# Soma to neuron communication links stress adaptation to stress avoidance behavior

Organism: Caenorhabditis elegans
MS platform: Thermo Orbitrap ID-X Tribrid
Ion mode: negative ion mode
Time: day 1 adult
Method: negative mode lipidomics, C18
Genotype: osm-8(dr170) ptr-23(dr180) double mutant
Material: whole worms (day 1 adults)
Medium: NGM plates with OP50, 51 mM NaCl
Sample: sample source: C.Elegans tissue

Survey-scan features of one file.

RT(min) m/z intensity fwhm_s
0.62 323.0901 6.1e4 12
0.64 377.0852 3.7e5 4
0.66 265.1478 3.3e5 6
0.66 460.1358 2.7e5 7
0.66 473.2825 2.7e5 6
0.66 341.0986 2.5e5 7
0.66 274.0389 2.3e5 6
0.66 436.2465 2.2e5 6
0.66 397.1564 2.0e5 6
0.66 282.0842 1.7e5 8
0.66 278.9946 1.4e5 6
0.66 349.1055 1.0e5 6
0.66 474.2621 7.5e4 6
0.66 289.0927 6.5e4 8
0.66 277.0661 6.4e4 6
0.66 263.9496 6.3e4 5
0.66 379.1526 6.2e4 7
0.66 309.1340 6.2e4 19
0.66 381.1915 5.9e4 25
0.66 411.1787 5.5e4 8
0.66 291.0638 5.3e4 6
0.66 337.1057 5.2e4 10
0.66 323.1498 5.2e4 24
0.66 309.0745 5.0e4 6
0.66 441.3218 4.5e4 8
0.69 451.1704 2.5e5 8
0.69 355.0103 1.9e5 6
0.69 382.1285 1.8e5 6
0.69 275.0691 1.5e5 7
0.69 277.1079 1.2e5 12
0.69 293.0795 1.2e5 8
0.69 365.1368 9.7e4 7
0.69 307.0952 8.9e4 7
0.69 277.0847 7.0e4 6
0.69 335.1264 6.7e4 7
0.69 295.0952 6.3e4 7
0.69 320.0985 5.5e4 6
0.69 395.1473 4.8e4 7
0.71 279.0404 2.2e5 6
0.71 401.1297 2.0e5 10
0.71 409.1634 1.3e5 11
0.71 300.1814 5.2e4 9
0.74 385.0876 2.9e5 6
0.74 255.1348 2.1e5 8
0.74 296.0821 1.9e5 10
0.74 295.1185 1.2e5 16
0.74 356.1029 1.2e5 10
0.74 265.1080 8.6e4 15
0.74 311.1134 7.9e4 16
0.74 289.0692 7.3e4 6
0.74 275.1287 5.5e4 14
0.74 291.1235 4.7e4 6
0.74 259.0974 4.5e4 9
0.74 437.2392 4.3e4 6
0.76 314.2083 2.4e5 5
0.76 256.1552 1.6e5 9
0.76 261.1129 1.3e5 20
0.76 324.1086 9.4e4 6
0.76 541.2220 8.6e4 6
0.76 367.1518 4.6e4 14
0.79 368.1347 3.1e5 6
0.79 351.2032 3.0e5 8
0.79 297.1342 2.7e5 15
0.79 485.1924 2.3e5 9
0.79 500.1922 2.1e5 8
0.79 414.2130 2.0e5 9
0.79 583.3597 1.9e5 6
0.79 346.1954 1.7e5 5
0.79 282.1709 1.4e5 12
0.79 333.0954 1.2e5 8
0.79 465.1527 9.3e4 8
0.79 411.2019 7.3e4 18
0.79 270.1708 5.1e4 14
0.81 487.1717 1.6e5 8
0.81 341.1601 1.4e5 22
0.81 465.1071 1.0e5 8
0.81 314.2335 9.8e4 9
0.81 533.1695 9.2e4 12
0.81 451.2109 9.0e4 11
0.81 635.2857 8.1e4 11
0.81 407.0681 6.9e4 6
0.81 326.1716 6.5e4 15
0.81 340.2126 5.7e4 11
0.84 271.1913 3.6e5 9
0.84 263.1287 3.2e5 15
0.84 539.1258 3.1e5 6
0.84 274.1811 3.0e5 8
0.84 253.1443 2.8e5 24
0.84 331.2124 2.7e5 9
0.84 619.2291 2.6e5 6
0.84 397.1402 2.4e5 8
0.84 583.2689 2.0e5 5
0.84 274.0389 1.9e5 6
0.84 255.1600 1.8e5 15
0.84 460.1357 1.7e5 5
0.84 307.0105 1.0e5 14
0.84 302.9849 1.0e5 9
0.84 443.1456 9.1e4 15
0.84 317.0368 8.2e4 8
0.84 377.2550 5.5e4 17
